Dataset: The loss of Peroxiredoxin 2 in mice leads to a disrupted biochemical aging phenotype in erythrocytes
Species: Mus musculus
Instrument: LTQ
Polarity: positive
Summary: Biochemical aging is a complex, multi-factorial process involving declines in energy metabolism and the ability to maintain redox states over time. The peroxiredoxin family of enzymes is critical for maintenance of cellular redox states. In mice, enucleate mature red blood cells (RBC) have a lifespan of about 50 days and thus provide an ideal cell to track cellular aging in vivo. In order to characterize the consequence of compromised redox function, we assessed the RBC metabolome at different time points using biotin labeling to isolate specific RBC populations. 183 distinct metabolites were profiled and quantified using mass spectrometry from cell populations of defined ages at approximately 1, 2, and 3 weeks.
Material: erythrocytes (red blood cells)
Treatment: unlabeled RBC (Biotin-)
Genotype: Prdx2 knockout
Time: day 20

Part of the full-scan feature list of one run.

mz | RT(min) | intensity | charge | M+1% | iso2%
328.1 | 2.51 | 2.3e4 | - | - | -
160.1 | 2.52 | 2.4e4 | - | - | -
101.2 | 2.52 | 1.9e4 | - | - | -
235.1 | 2.52 | 1.5e4 | - | - | -
363.3 | 2.52 | 1.1e4 | - | - | -
230.1 | 2.53 | 2.2e4 | - | - | -
262.0 | 2.53 | 1.3e4 | - | - | -
474.1 | 2.54 | 2.2e4 | 1 | 37 | 25
410.2 | 2.55 | 2.1e4 | - | - | -
233.3 | 2.55 | 1.9e4 | - | - | -
441.8 | 2.55 | 1.2e4 | - | - | -
220.0 | 2.56 | 1.7e4 | - | - | -
325.3 | 2.56 | 1.3e4 | - | - | -
228.1 | 2.57 | 4.0e4 | - | - | -
194.2 | 2.57 | 2.8e4 | - | - | -
429.1 | 2.57 | 1.7e4 | - | - | -
250.2 | 2.57 | 1.1e4 | - | - | -
199.0 | 2.57 | 6.3e4 | - | - | -
227.2 | 2.57 | 4.1e4 | - | - | -
179.1 | 2.57 | 3.8e4 | - | - | -
219.1 | 2.57 | 3.5e4 | - | - | -
284.1 | 2.57 | 3.5e4 | - | - | -
162.0 | 2.57 | 2.1e4 | - | - | -
251.0 | 2.57 | 2.1e4 | - | - | -
258.1 | 2.57 | 1.9e4 | - | - | -
236.1 | 2.57 | 1.2e4 | - | - | -
275.0 | 2.57 | 1.2e4 | - | - | -
274.2 | 2.57 | 1.1e4 | - | - | -
214.0 | 2.58 | 4.1e4 | - | - | -
255.2 | 2.58 | 1.5e4 | - | - | -
278.3 | 2.58 | 1.2e4 | - | - | -
358.0 | 2.60 | 6.4e4 | - | - | -
337.8 | 2.60 | 4.9e4 | 1 | 19 | 12
300.9 | 2.60 | 2.7e4 | - | - | -
361.0 | 2.60 | 2.7e4 | 1 | 19 | -
229.0 | 2.60 | 2.7e4 | - | - | -
585.8 | 2.60 | 2.4e4 | 1 | 41 | 25
302.9 | 2.60 | 2.4e4 | - | - | -
285.0 | 2.60 | 2.4e4 | - | - | -
557.6 | 2.60 | 2.2e4 | - | - | -
447.9 | 2.60 | 1.6e4 | - | - | -
221.1 | 2.60 | 1.5e4 | - | - | -
409.1 | 2.60 | 1.5e4 | - | - | -
311.0 | 2.60 | 1.2e4 | - | - | -
190.1 | 2.60 | 7.6e4 | - | - | -
336.1 | 2.60 | 5.9e4 | - | - | -
299.8 | 2.60 | 5.8e4 | - | - | -
584.2 | 2.60 | 3.6e4 | - | - | -
584.9 | 2.60 | 3.3e4 | - | - | -
299.0 | 2.60 | 2.5e4 | - | - | -
410.6 | 2.60 | 2.5e4 | - | - | -
444.9 | 2.60 | 2.3e4 | 1 | 31 | -
421.1 | 2.60 | 2.3e4 | - | - | -
439.1 | 2.60 | 2.1e4 | - | - | -
438.2 | 2.60 | 2.0e4 | - | - | -
447.1 | 2.60 | 1.9e4 | - | - | -
440.1 | 2.60 | 1.8e4 | - | - | -
335.0 | 2.60 | 1.8e4 | - | - | -
364.7 | 2.60 | 1.7e4 | - | - | -
448.7 | 2.60 | 1.7e4 | - | - | -
356.2 | 2.60 | 1.7e4 | - | - | -
271.2 | 2.60 | 1.5e4 | - | - | -
264.9 | 2.60 | 1.4e4 | - | - | -
363.3 | 2.60 | 1.3e4 | - | - | -
579.2 | 2.60 | 1.3e4 | - | - | -
420.2 | 2.60 | 1.2e4 | - | - | -
437.2 | 2.60 | 1.1e4 | - | - | -
353.9 | 2.61 | 4.9e4 | - | - | -
373.7 | 2.61 | 3.1e4 | - | - | -
375.9 | 2.61 | 2.3e4 | 1 | 29 | -
281.1 | 2.61 | 1.4e4 | - | - | -
436.9 | 2.61 | 1.3e4 | - | - | -
443.1 | 2.61 | 1.1e4 | - | - | -
560.1 | 2.61 | 1.1e4 | - | - | -
355.2 | 2.61 | 1.1e4 | - | - | -
583.0 | 2.61 | 1.1e4 | - | - | -
406.1 | 2.62 | 2.8e4 | - | - | -
574.9 | 2.62 | 2.8e4 | - | - | -
576.9 | 2.62 | 2.0e4 | 1 | 49 | -
374.6 | 2.62 | 1.8e4 | - | - | -
407.2 | 2.62 | 1.8e4 | - | - | -
435.2 | 2.62 | 1.5e4 | - | - | -
589.0 | 2.62 | 1.5e4 | - | - | -
405.2 | 2.62 | 1.1e4 | - | - | -
307.1 | 2.62 | 1.1e4 | - | - | -
639.7 | 2.62 | 9.1e4 | - | - | -
244.9 | 2.62 | 6.3e4 | - | - | -
641.3 | 2.62 | 5.5e4 | - | - | -
244.0 | 2.62 | 5.0e4 | - | - | -
574.2 | 2.62 | 4.6e4 | - | - | -
591.1 | 2.62 | 4.5e4 | 1 | 35 | 29
569.0 | 2.62 | 3.8e4 | 1 | 40 | 17
423.1 | 2.62 | 3.5e4 | - | - | -
608.8 | 2.62 | 3.0e4 | 1 | 61 | -
382.6 | 2.62 | 2.0e4 | - | - | -
314.9 | 2.62 | 1.9e4 | - | - | -
602.0 | 2.62 | 1.5e4 | 1 | 60 | -
775.6 | 2.62 | 1.4e4 | - | - | -
381.1 | 2.62 | 1.2e4 | - | - | -
223.1 | 2.63 | 6.4e4 | - | - | -
622.8 | 2.63 | 5.1e4 | 1 | 46 | 11
319.0 | 2.63 | 5.0e4 | 1 | 22 | 20
422.0 | 2.63 | 3.9e4 | - | - | -
431.2 | 2.63 | 3.7e4 | - | - | -
183.1 | 2.63 | 3.3e4 | - | - | -
216.1 | 2.63 | 3.2e4 | - | - | -
287.0 | 2.63 | 2.7e4 | - | - | -
433.2 | 2.63 | 2.5e4 | - | - | -
366.7 | 2.63 | 2.5e4 | - | - | -
573.0 | 2.63 | 2.3e4 | - | - | -
610.9 | 2.63 | 1.9e4 | 1 | 57 | -
413.3 | 2.63 | 1.7e4 | - | - | -
628.3 | 2.63 | 1.5e4 | 1 | 24 | -
313.9 | 2.63 | 1.3e4 | - | - | -
451.2 | 2.63 | 1.1e4 | - | - | -
316.0 | 2.64 | 4.6e4 | 1 | 23 | -
302.0 | 2.64 | 3.8e4 | - | - | -
383.4 | 2.64 | 2.7e4 | - | - | -
313.0 | 2.64 | 2.5e4 | - | - | -
595.4 | 2.64 | 2.3e4 | - | - | -
480.2 | 2.64 | 1.5e4 | - | - | -
286.0 | 2.64 | 1.5e4 | - | - | -
407.6 | 2.64 | 1.4e4 | - | - | -
322.1 | 2.64 | 1.3e4 | - | - | -
427.4 | 2.64 | 1.1e4 | - | - | -
311.5 | 2.64 | 1.1e4 | - | - | -
479.2 | 2.64 | 2.7e4 | - | - | -
805.4 | 2.64 | 1.3e4 | - | - | -
694.0 | 2.64 | 1.1e4 | - | - | -
140.2 | 2.65 | 1.6e4 | - | - | -
411.1 | 2.66 | 3.9e4 | - | - | -
192.0 | 2.66 | 2.5e4 | - | - | -
268.1 | 2.66 | 4.2e4 | - | - | -
160.1 | 2.66 | 2.5e4 | - | - | -
218.1 | 2.66 | 2.0e4 | - | - | -
105.1 | 2.66 | 2.0e4 | - | - | -
279.1 | 2.67 | 2.8e4 | - | - | -
191.1 | 2.67 | 2.7e4 | - | - | -
175.0 | 2.67 | 2.6e4 | - | - | -
239.1 | 2.67 | 1.7e4 | - | - | -
273.2 | 2.67 | 1.3e4 | - | - | -
144.1 | 2.67 | 1.2e4 | - | - | -
213.1 | 2.67 | 1.6e4 | - | - | -
101.2 | 2.67 | 1.4e4 | - | - | -
344.1 | 2.68 | 7.1e4 | 1 | 24 | -
411.7 | 2.68 | 4.5e4 | - | - | -
164.0 | 2.68 | 3.8e4 | - | - | -
162.1 | 2.68 | 2.3e4 | - | - | -
403.2 | 2.68 | 2.2e4 | - | - | -
404.1 | 2.68 | 2.0e4 | - | - | -
295.2 | 2.68 | 1.7e4 | - | - | -
409.0 | 2.68 | 1.4e4 | - | - | -
303.3 | 2.68 | 1.1e4 | - | - | -
124.1 | 2.69 | 8.8e4 | - | - | -
194.1 | 2.69 | 2.7e4 | - | - | -
258.1 | 2.69 | 2.3e4 | - | - | -
233.4 | 2.69 | 2.3e4 | - | - | -
121.1 | 2.70 | 3.7e4 | - | - | -
193.2 | 2.70 | 1.9e4 | - | - | -
363.3 | 2.70 | 1.3e4 | 1 | 36 | -
129.1 | 2.70 | 3.0e4 | - | - | -
372.2 | 2.70 | 1.9e4 | 1 | 39 | -
418.5 | 2.71 | 1.2e4 | - | - | -
155.1 | 2.72 | 2.4e4 | - | - | -
176.0 | 2.72 | 2.0e4 | - | - | -
209.1 | 2.72 | 4.7e4 | - | - | -
182.1 | 2.72 | 3.0e4 | - | - | -
410.1 | 2.72 | 1.8e4 | - | - | -
189.1 | 2.72 | 1.5e4 | - | - | -
312.5 | 2.72 | 1.2e4 | - | - | -
156.1 | 2.73 | 3.7e4 | - | - | -
653.9 | 2.73 | 3.0e4 | - | - | -
482.8 | 2.73 | 1.2e4 | - | - | -
397.2 | 2.74 | 5.7e4 | - | - | -
415.8 | 2.74 | 4.2e4 | - | - | -
383.8 | 2.74 | 3.5e4 | - | - | -
851.7 | 2.74 | 3.2e4 | - | - | -
333.4 | 2.74 | 2.9e4 | - | - | -
369.8 | 2.74 | 2.5e4 | 1 | 32 | -
299.1 | 2.74 | 2.5e4 | - | - | -
368.8 | 2.74 | 2.4e4 | - | - | -
345.9 | 2.74 | 2.3e4 | - | - | -
372.0 | 2.74 | 2.3e4 | - | - | -
385.8 | 2.74 | 2.3e4 | - | - | -
608.0 | 2.74 | 1.5e4 | - | - | -
379.7 | 2.74 | 1.5e4 | - | - | -
466.9 | 2.74 | 1.4e4 | - | - | -
499.9 | 2.74 | 1.2e4 | - | - | -
501.9 | 2.74 | 1.1e4 | - | - | -
542.6 | 2.74 | 1.1e4 | - | - | -
667.0 | 2.74 | 1.1e4 | - | - | -
651.0 | 2.74 | 1.1e4 | - | - | -
737.0 | 2.74 | 1.1e4 | - | - | -
259.8 | 2.74 | 5.8e4 | - | - | -
334.1 | 2.74 | 3.1e4 | - | - | -
230.4 | 2.74 | 3.0e4 | - | - | -
271.2 | 2.74 | 1.9e4 | - | - | -
387.7 | 2.74 | 1.9e4 | - | - | -
355.2 | 2.74 | 1.8e4 | - | - | -
305.9 | 2.74 | 1.5e4 | - | - | -
524.1 | 2.74 | 1.3e4 | - | - | -
415.0 | 2.74 | 1.3e4 | - | - | -
349.9 | 2.74 | 1.2e4 | - | - | -
264.1 | 2.74 | 1.2e4 | - | - | -
375.7 | 2.74 | 1.1e4 | - | - | -
348.0 | 2.74 | 1.1e4 | - | - | -
593.1 | 2.75 | 8.8e4 | - | - | -
222.0 | 2.75 | 3.9e4 | - | - | -
350.8 | 2.75 | 2.9e4 | - | - | -
497.9 | 2.75 | 2.7e4 | 1 | 24 | -
329.2 | 2.75 | 2.1e4 | - | - | -
261.7 | 2.75 | 2.0e4 | - | - | -
381.6 | 2.75 | 1.9e4 | - | - | -
233.1 | 2.75 | 1.8e4 | - | - | -
854.1 | 2.75 | 1.8e4 | - | - | -
300.1 | 2.75 | 1.8e4 | - | - | -
362.2 | 2.75 | 1.5e4 | - | - | -
382.1 | 2.75 | 1.4e4 | - | - | -
523.1 | 2.75 | 1.2e4 | - | - | -
421.1 | 2.75 | 1.2e4 | - | - | -
486.0 | 2.75 | 1.1e4 | - | - | -
367.9 | 2.76 | 3.9e4 | - | - | -
330.9 | 2.76 | 2.5e4 | - | - | -
369.1 | 2.76 | 2.1e4 | - | - | -
371.1 | 2.76 | 1.8e4 | - | - | -
412.6 | 2.76 | 1.6e4 | - | - | -
279.1 | 2.77 | 2.8e4 | - | - | -
310.0 | 2.77 | 1.4e4 | - | - | -
487.2 | 2.77 | 1.2e4 | - | - | -
259.2 | 2.77 | 1.2e4 | - | - | -
410.2 | 2.78 | 2.7e4 | - | - | -
328.1 | 2.78 | 1.4e4 | - | - | -
272.1 | 2.78 | 1.1e4 | - | - | -
430.3 | 2.79 | 4.8e4 | 1 | 37 | 11
188.1 | 2.79 | 3.4e4 | - | - | -
189.1 | 2.79 | 1.7e4 | - | - | -
458.9 | 2.80 | 1.8e4 | 1 | 36 | -
409.2 | 2.80 | 1.8e4 | - | - | -
252.1 | 2.81 | 1.3e4 | - | - | -
270.1 | 2.81 | 1.9e4 | - | - | -
340.2 | 2.82 | 6.0e4 | 1 | 35 | 11
339.2 | 2.82 | 2.5e4 | - | - | -
560.2 | 2.82 | 2.4e4 | 1 | 35 | -
318.1 | 2.82 | 1.2e4 | - | - | -
236.1 | 2.83 | 1.2e4 | - | - | -
810.9 | 2.83 | 1.1e4 | - | - | -
500.1 | 2.83 | 3.9e4 | 1 | 27 | 15
388.2 | 2.84 | 6.8e4 | - | - | -
371.1 | 2.84 | 1.4e4 | - | - | -
177.0 | 2.85 | 2.3e4 | - | - | -
393.2 | 2.85 | 1.2e4 | - | - | -
402.2 | 2.86 | 8.6e4 | 1 | 22 | 6
407.3 | 2.86 | 1.3e4 | - | - | -
416.2 | 2.87 | 2.0e4 | - | - | -
240.1 | 2.87 | 1.3e4 | - | - | -
122.2 | 2.87 | 1.2e4 | - | - | -
121.1 | 2.89 | 3.9e4 | - | - | -
211.0 | 2.89 | 3.0e4 | - | - | -
162.1 | 2.89 | 2.3e4 | - | - | -
380.8 | 2.90 | 1.5e4 | - | - | -
381.4 | 2.92 | 1.2e4 | - | - | -
364.8 | 2.93 | 6.6e4 | 1 | 18 | -
347.2 | 2.93 | 2.8e4 | - | - | -
415.3 | 2.93 | 1.9e4 | 1 | 42 | -
348.2 | 2.93 | 1.5e4 | - | - | -
160.1 | 2.94 | 3.2e4 | - | - | -
431.7 | 2.95 | 1.8e4 | - | - | -
428.0 | 2.95 | 1.4e4 | - | - | -
386.3 | 2.95 | 1.2e4 | - | - | -
265.2 | 2.95 | 1.1e4 | - | - | -
639.7 | 2.95 | 8.0e4 | 1 | 35 | -
266.0 | 2.95 | 3.1e4 | - | - | -
374.9 | 2.95 | 2.8e4 | 1 | 28 | -
305.9 | 2.95 | 2.5e4 | - | - | -
303.9 | 2.95 | 2.4e4 | - | - | -
419.1 | 2.95 | 2.2e4 | - | - | -
377.9 | 2.95 | 1.8e4 | - | - | -
587.9 | 2.95 | 1.2e4 | - | - | -
358.0 | 2.95 | 1.2e4 | - | - | -
276.0 | 2.95 | 1.1e4 | - | - | -
399.3 | 2.95 | 1.1e4 | - | - | -
637.7 | 2.96 | 7.5e4 | - | - | -
638.8 | 2.96 | 6.2e4 | - | - | -
268.0 | 2.96 | 4.3e4 | - | - | -
636.7 | 2.96 | 1.8e4 | - | - | -
376.9 | 2.96 | 1.7e4 | - | - | -
275.1 | 2.96 | 1.6e4 | - | - | -
439.0 | 2.96 | 1.2e4 | - | - | -
426.8 | 2.96 | 1.2e4 | - | - | -
319.2 | 2.96 | 1.2e4 | - | - | -
425.5 | 2.96 | 1.1e4 | - | - | -
429.1 | 2.96 | 1.1e4 | - | - | -
426.1 | 2.97 | 2.0e4 | - | - | -
318.3 | 2.97 | 1.6e4 | - | - | -
215.1 | 2.98 | 2.5e4 | - | - | -
329.1 | 2.98 | 1.6e4 | - | - | -
432.2 | 2.99 | 7.9e4 | 1 | 26 | 9
214.0 | 2.99 | 7.1e4 | - | - | -
142.1 | 2.99 | 6.2e4 | - | - | -
219.1 | 2.99 | 4.3e4 | - | - | -
213.0 | 2.99 | 3.8e4 | - | - | -
216.1 | 2.99 | 1.9e4 | - | - | -
143.1 | 2.99 | 2.7e4 | - | - | -
441.2 | 2.99 | 1.7e4 | 1 | 35 | -
298.1 | 2.99 | 1.1e4 | - | - | -
446.2 | 3.00 | 7.9e4 | 1 | 27 | -
321.0 | 3.00 | 1.4e4 | - | - | -
409.0 | 3.00 | 1.4e4 | - | - | -
194.1 | 3.01 | 3.8e4 | - | - | -
410.1 | 3.01 | 2.2e4 | - | - | -
515.2 | 3.01 | 1.2e4 | 1 | 44 | -
280.2 | 3.02 | 3.3e4 | 1 | 27 | -
460.2 | 3.02 | 1.6e4 | 1 | 34 | -
122.2 | 3.02 | 1.3e4 | - | - | -
127.2 | 3.02 | 6.7e4 | - | - | -
359.3 | 3.02 | 1.7e4 | - | - | -
126.2 | 3.02 | 1.3e4 | - | - | -
360.3 | 3.02 | 1.3e4 | - | - | -
113.2 | 3.02 | 1.3e4 | - | - | -
105.1 | 3.03 | 1.8e4 | - | - | -
336.9 | 3.03 | 1.5e4 | - | - | -
411.1 | 3.04 | 6.8e4 | - | - | -
378.9 | 3.05 | 1.1e4 | - | - | -
805.0 | 3.06 | 1.1e4 | - | - | -
408.6 | 3.07 | 1.4e4 | - | - | -
411.9 | 3.08 | 4.5e4 | - | - | -
121.1 | 3.08 | 3.2e4 | - | - | -
346.2 | 3.09 | 1.6e4 | - | - | -
347.2 | 3.09 | 1.1e4 | - | - | -
163.1 | 3.09 | 3.0e4 | - | - | -
348.2 | 3.09 | 1.2e4 | - | - | -
561.1 | 3.09 | 1.1e4 | 1 | 40 | -
416.2 | 3.10 | 1.9e4 | - | - | -
476.3 | 3.11 | 7.4e4 | 1 | 23 | -
321.2 | 3.11 | 1.1e4 | - | - | -
160.2 | 3.12 | 2.5e4 | - | - | -
349.2 | 3.12 | 1.1e4 | - | - | -
490.3 | 3.13 | 5.4e4 | 1 | 32 | -
119.1 | 3.13 | 2.4e4 | - | - | -
495.3 | 3.13 | 1.2e4 | - | - | -
210.0 | 3.14 | 7.3e4 | - | - | -
227.0 | 3.14 | 3.7e4 | - | - | -
228.1 | 3.14 | 1.9e4 | - | - | -
329.0 | 3.14 | 1.1e4 | - | - | -
226.2 | 3.14 | 1.6e4 | - | - | -
805.4 | 3.15 | 1.1e4 | 1 | 62 | -
393.3 | 3.16 | 1.1e4 | - | - | -
462.0 | 3.16 | 1.3e4 | - | - | -
627.6 | 3.17 | 3.3e4 | 1 | 37 | 8
626.8 | 3.17 | 1.7e4 | - | - | -
253.1 | 3.17 | 1.1e4 | - | - | -
454.2 | 3.18 | 5.1e4 | - | - | -
470.6 | 3.18 | 4.2e4 | 1 | 21 | -
255.1 | 3.18 | 4.0e4 | - | - | -
632.9 | 3.18 | 2.7e4 | 1 | 47 | -
348.1 | 3.18 | 2.5e4 | - | - | -
248.1 | 3.18 | 1.9e4 | - | - | -
262.1 | 3.18 | 1.9e4 | - | - | -
360.2 | 3.18 | 1.7e4 | - | - | -
448.2 | 3.18 | 1.7e4 | - | - | -
275.2 | 3.18 | 1.2e4 | - | - | -
276.0 | 3.18 | 7.7e4 | 1 | 31 | -
359.3 | 3.18 | 2.7e4 | - | - | -
156.2 | 3.18 | 2.6e4 | - | - | -
355.2 | 3.18 | 1.2e4 | - | - | -
304.2 | 3.19 | 5.2e4 | 1 | 28 | -
159.1 | 3.19 | 3.4e4 | - | - | -
346.1 | 3.19 | 1.3e4 | - | - | -
344.9 | 3.19 | 1.3e4 | - | - | -
353.1 | 3.19 | 1.2e4 | - | - | -
347.3 | 3.19 | 1.1e4 | - | - | -
138.2 | 3.20 | 3.3e4 | - | - | -
489.2 | 3.20 | 1.1e4 | 1 | 52 | -
188.1 | 3.20 | 4.0e4 | - | - | -
273.1 | 3.20 | 1.4e4 | - | - | -
804.9 | 3.20 | 1.4e4 | - | - | -
558.2 | 3.20 | 1.2e4 | 1 | 35 | -
320.1 | 3.21 | 1.3e4 | - | - | -
100.2 | 3.22 | 3.5e4 | - | - | -
189.0 | 3.22 | 3.4e4 | - | - | -
410.2 | 3.22 | 3.0e4 | - | - | -
412.8 | 3.22 | 1.5e4 | - | - | -
194.2 | 3.22 | 4.7e4 | - | - | -
172.2 | 3.23 | 6.2e4 | - | - | -
520.3 | 3.23 | 4.5e4 | 1 | 33 | 12
226.1 | 3.23 | 3.0e4 | - | - | -
190.1 | 3.23 | 2.5e4 | - | - | -
460.3 | 3.23 | 1.8e4 | 1 | 44 | -
243.1 | 3.23 | 1.8e4 | - | - | -
534.2 | 3.24 | 5.6e4 | 1 | 29 | 12
408.3 | 3.24 | 1.3e4 | - | - | -
120.1 | 3.24 | 1.2e4 | - | - | -
464.2 | 3.24 | 1.2e4 | 1 | 38 | -
250.2 | 3.24 | 1.1e4 | - | - | -
116.2 | 3.25 | 1.9e4 | - | - | -
441.4 | 3.25 | 2.3e4 | - | - | -
361.1 | 3.26 | 8.1e4 | 1 | 25 | -
285.1 | 3.26 | 1.1e4 | - | - | -
517.1 | 3.27 | 2.5e4 | 1 | 24 | -
349.1 | 3.27 | 1.5e4 | - | - | -
